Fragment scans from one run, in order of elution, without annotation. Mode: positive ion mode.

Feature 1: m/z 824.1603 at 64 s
abundant (above 50% of base peak): 622.0269
less abundant (15-50%): 203.1400
low abundance (below 15%): 132.1016 157.1352 204.1443 623.0336

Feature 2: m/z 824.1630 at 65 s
abundant (above 50% of base peak): 622.0332
less abundant (15-50%): 203.1387
low abundance (below 15%): 132.1001 623.0385

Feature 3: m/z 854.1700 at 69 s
abundant (above 50% of base peak): 233.1479
less abundant (15-50%): 622.0262
low abundance (below 15%): 132.0995 187.1439 215.1362 234.1537 243.1443

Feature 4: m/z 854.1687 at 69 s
abundant (above 50% of base peak): 233.1481
less abundant (15-50%): 622.0333
low abundance (below 15%): 132.1000 187.1431 215.1375 234.1571 242.1515

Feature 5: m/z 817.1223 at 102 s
abundant (above 50% of base peak): 622.0247
less abundant (15-50%): 179.0701 196.0978
low abundance (below 15%): 136.0774 137.0827 180.0693 197.0986 609.7097 623.0262 624.0411

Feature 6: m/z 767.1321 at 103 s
abundant (above 50% of base peak): 622.0300
less abundant (15-50%): 146.1180 623.0381
low abundance (below 15%): 86.0977

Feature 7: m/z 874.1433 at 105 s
abundant (above 50% of base peak): 253.1186
less abundant (15-50%): 166.0874 207.1138 622.0334
low abundance (below 15%): 164.0709 254.1227 255.1230 329.0546 621.3611 621.9405 623.0318

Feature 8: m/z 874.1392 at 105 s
abundant (above 50% of base peak): 253.1182 622.0294
less abundant (15-50%): 166.0862 254.1174
low abundance (below 15%): 80.9465 167.1028 207.1098 235.1104 236.0691 275.0813 621.9488 622.9534 623.0306

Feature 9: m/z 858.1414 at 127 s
abundant (above 50% of base peak): 622.0278
less abundant (15-50%): 166.0865 237.1219
low abundance (below 15%): 147.0481 164.0745 167.0864 235.1067 239.1306 623.0286

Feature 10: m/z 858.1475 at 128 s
abundant (above 50% of base peak): 622.0288
less abundant (15-50%): 166.0878 237.1220 623.0428
low abundance (below 15%): 164.0724 167.0896 235.1103 238.1261 528.1655 621.9064

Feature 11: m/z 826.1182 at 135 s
abundant (above 50% of base peak): 188.0705 622.0283
less abundant (15-50%): 205.0961
low abundance (below 15%): 189.0744 623.0320

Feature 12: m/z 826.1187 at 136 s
abundant (above 50% of base peak): 188.0701 622.0295
less abundant (15-50%): 205.0980
low abundance (below 15%): 189.0757 623.0326

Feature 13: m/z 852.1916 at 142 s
abundant (above 50% of base peak): 231.1687 622.0334
less abundant (15-50%): 229.1516
low abundance (below 15%): 116.0722 132.1045 185.1656 213.1538 230.1539 232.1713 623.0504

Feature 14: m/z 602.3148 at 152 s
abundant (above 50% of base peak): 288.1541
less abundant (15-50%): 141.1036 169.0976 185.0950 244.1337 270.1454 315.1668 602.3139
low abundance (below 15%): 131.0815 153.0608 157.1003 170.1002 173.0928 187.1099 191.1011 199.0990 200.1397 222.0899 226.1186 228.1376 238.1183 239.1076 256.1288 271.1412 283.1384 288.1243 289.1571 290.1628 339.1615 349.1800 357.1746 375.1797 376.1894 387.1870 483.2654 585.2772

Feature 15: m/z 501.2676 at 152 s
abundant (above 50% of base peak): 187.1102
less abundant (15-50%): 157.0986 185.0928 211.1073 228.1355
low abundance (below 15%): 86.0961 93.0649 110.0728 129.0634 136.0778 139.0816 141.1021 153.0691 157.0581 167.0756 169.0978 183.1132 188.1129 189.1172 196.0840 197.0827 198.0917 199.0665 200.1365 202.0784 203.1012 216.0984 240.0917 254.1126 256.1263 267.1015 274.1162 274.1427 275.1353 280.1230 422.2210

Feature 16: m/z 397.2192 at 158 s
abundant (above 50% of base peak): 187.1065
less abundant (15-50%): 129.1020 185.1658
low abundance (below 15%): 84.0782 86.0946 102.0523 110.0716 120.0805 136.0769 145.0603 173.1232 202.0795 213.1183 235.1181 260.2003

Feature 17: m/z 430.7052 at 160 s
abundant (above 50% of base peak): 110.0713 199.0716
less abundant (15-50%): 84.0824 120.0807 129.1033 175.1188 181.0606 209.0987 217.0797 270.0967 272.1333 285.1325 289.1604 296.1292
low abundance (below 15%): 102.0530 111.0675 112.0880 129.0720 136.0747 158.0907 159.0786 166.0584 171.0763 172.1083 187.1074 189.0868 192.0768 201.0832 201.1198 240.0964 240.1326 244.1315 247.1173 255.1090 257.1455 278.1219

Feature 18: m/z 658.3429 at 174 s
abundant (above 50% of base peak): 258.1442 286.1750
less abundant (15-50%): 197.1267 217.1160 287.1786 370.2139 372.1943 373.1717 658.3431
low abundance (below 15%): 129.0998 185.0854 185.1306 191.1000 198.1202 201.1225 203.1020 227.0999 242.1557 265.1186 288.1573 295.1698 329.2183 362.1535 373.2089 382.1731 382.2062 400.2231 401.2076 416.2176 418.7646 452.2112 470.2230 568.3102 569.2917 639.3563 640.3239

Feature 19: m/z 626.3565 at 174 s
abundant (above 50% of base peak): 316.1862 623.0349
less abundant (15-50%): 197.1256 258.1420 311.1709 313.1884 430.2290 624.0319 626.3627
low abundance (below 15%): 84.0820 129.1036 147.0755 147.1138 169.1383 171.1510 184.1036 199.1459 201.1250 212.1073 213.1245 248.0891 257.1206 310.1690 315.1434 317.1843 339.1688 355.2020 397.1948 410.2199 410.2553 412.2165 413.2012 481.3112 509.3066 528.2693 540.2602

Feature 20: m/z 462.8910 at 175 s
abundant (above 50% of base peak): 110.0712 156.0764
less abundant (15-50%): 120.0808 129.1023 141.1047 169.0965 255.1431 275.1262 284.1255 296.1349 405.2003 423.2336 433.1933
low abundance (below 15%): 130.0517 131.0793 136.0739 147.0773 157.0816 159.0852 185.0996 225.0962 235.1162 247.1285 258.0962 260.1145 263.1031 268.1679 270.1486 278.1248 326.1811 344.1464 358.6602 359.1579 362.1536 421.1862 424.2427

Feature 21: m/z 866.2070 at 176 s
abundant (above 50% of base peak): 245.1866
less abundant (15-50%): 86.0956 246.1887 622.0330

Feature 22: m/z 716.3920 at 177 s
abundant (above 50% of base peak): 242.1483 257.1230 288.1522
less abundant (15-50%): 101.0698 129.1013 185.0935 219.1336 240.0960 258.1342 309.1221 327.1313 329.1856 333.1798 370.2092 375.1900 428.2488 440.2200 457.2397 475.2572 498.2640 716.3943
low abundance (below 15%): 131.1167 142.1097 167.0773 212.1042 239.1226 240.1373 270.1424 311.1792 339.2068 348.1938 385.1854 413.1920 429.2555 460.2224 586.3088

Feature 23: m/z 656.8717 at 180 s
abundant (above 50% of base peak): 147.0760 228.1353 257.1257 258.1078 275.1355 401.2428
less abundant (15-50%): 211.1062 229.1325 242.1457 329.1813 388.2192 425.2166 516.2830 526.2581 656.8706
low abundance (below 15%): 101.0690 117.1041 130.0508 212.1061 240.0973 241.0837 243.1508 259.1108 276.1394 354.1763 370.2142 383.2275 402.2381 408.1887 463.2628 498.2674 515.2828 583.8391 598.3756 639.3456 648.8569

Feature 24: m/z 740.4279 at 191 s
abundant (above 50% of base peak): 169.1305 197.1272 243.1080 552.3151 740.4274
less abundant (15-50%): 120.0789 129.0998 228.1340 244.1082 310.2107 311.2137 342.1779 356.1866 407.2203 410.2353 422.2008 424.2521 439.2264 441.2852 455.2589 535.2872 553.3112 634.3525 651.3823 652.3745
low abundance (below 15%): 167.0820 186.0836 198.1248 200.1373 226.0845 278.1292 414.1927 425.2538 431.2289 436.2271 507.2900

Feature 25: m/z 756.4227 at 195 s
abundant (above 50% of base peak): 370.2058 387.2235
less abundant (15-50%): 185.0932 225.1195 242.1470 371.2095 388.2268 497.2717 515.2803 756.4263
low abundance (below 15%): 86.0951 101.0691 129.1048 136.0796 171.1103 185.0617 203.1324 217.1132 238.1194 240.0988 243.1596 256.1297 257.1269 259.1724 313.1482 349.1476 353.1853 368.1718 369.2039 389.2315 398.2130 480.2394 498.2697 517.2886 608.3080 625.3226

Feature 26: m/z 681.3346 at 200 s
abundant (above 50% of base peak): 300.1888 344.1807
less abundant (15-50%): 136.0760 183.1480 185.1640 211.1427 226.1541 251.1021 279.0986 370.2032 384.2276 414.2338 681.3329
low abundance (below 15%): 120.0827 129.1017 147.0783 185.1309 186.1181 187.1095 212.1450 213.1548 214.1234 233.0983 242.1499 270.1777 287.1014 345.1904 385.2030 472.2394 481.2766 509.7451 513.3074 558.2759 577.3284 594.3578 679.3359

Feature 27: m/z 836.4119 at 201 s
abundant (above 50% of base peak): 421.2076
less abundant (15-50%): 240.1357 416.2090 422.2127 535.2540 584.3090 655.3389 836.4154
low abundance (below 15%): 129.1047 141.1019 169.0941 189.0873 203.1060 212.1026 228.1339 242.1459 257.1239 284.1562 302.1699 313.1508 315.1591 325.1893 327.1652 337.1548 354.1735 398.2083 417.2079 421.1455 496.2595 524.2417 567.2817 585.3036 627.3380 637.3299 638.3203 656.3443

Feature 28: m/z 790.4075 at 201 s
abundant (above 50% of base peak): 300.1911 421.2065
less abundant (15-50%): 129.1016 169.0972 197.1280 200.1378 228.1346 240.1337 257.1236 276.1328 283.1294 311.1701 313.1859 370.2079 404.1924 422.2137 479.2514 491.2228 497.2607 610.3553 790.4062
low abundance (below 15%): 212.1002 226.1204 354.1777 355.1684 372.1501 387.2247 410.2441 461.2372 467.2701 509.3163 515.2806 521.2703 538.3019 593.3050 609.3389

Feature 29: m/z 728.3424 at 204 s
abundant (above 50% of base peak): 394.1589 451.1824
less abundant (15-50%): 136.0736 213.0952 228.1329 242.1467 270.1148 452.1829 564.2681
low abundance (below 15%): 169.0988 182.0765 205.0955 244.1260 258.1112 276.1327 279.1673 300.1548 300.1913 336.1370 338.1335 342.2061 358.2111 395.1638 414.2306 428.1696 434.1578 434.2154 441.1795 441.2296 487.2361 513.2773 560.2700 565.2610 581.2864 725.3838 726.3896

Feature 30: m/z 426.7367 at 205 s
abundant (above 50% of base peak): 120.0790 185.1638
less abundant (15-50%): 110.0712 129.1022 130.0485 136.0786 141.1047 147.0763 156.0764 169.0944 186.1677 195.0877 197.1238 199.1455 200.1358 201.0864 213.1589 217.1306 219.1510 223.1546 229.1540 270.1914 308.1698
low abundance (below 15%): 84.0456 84.0811 86.0939 182.0833 186.0888 199.1039 214.1646 253.1615 255.1492 267.1051 275.1238 314.1281 391.2352

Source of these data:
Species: Mus musculus
Mass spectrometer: maXis
Preparation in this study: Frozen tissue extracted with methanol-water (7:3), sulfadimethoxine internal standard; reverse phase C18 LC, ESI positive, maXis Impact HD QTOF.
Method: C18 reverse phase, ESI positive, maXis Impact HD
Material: stomach
Health: healthy
Extract: methanol-water (7:3)
Treatment: gavage of Taurocholic acid
Background: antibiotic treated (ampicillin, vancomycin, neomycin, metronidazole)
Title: Antibiotic Mice All Tissue
MassIVE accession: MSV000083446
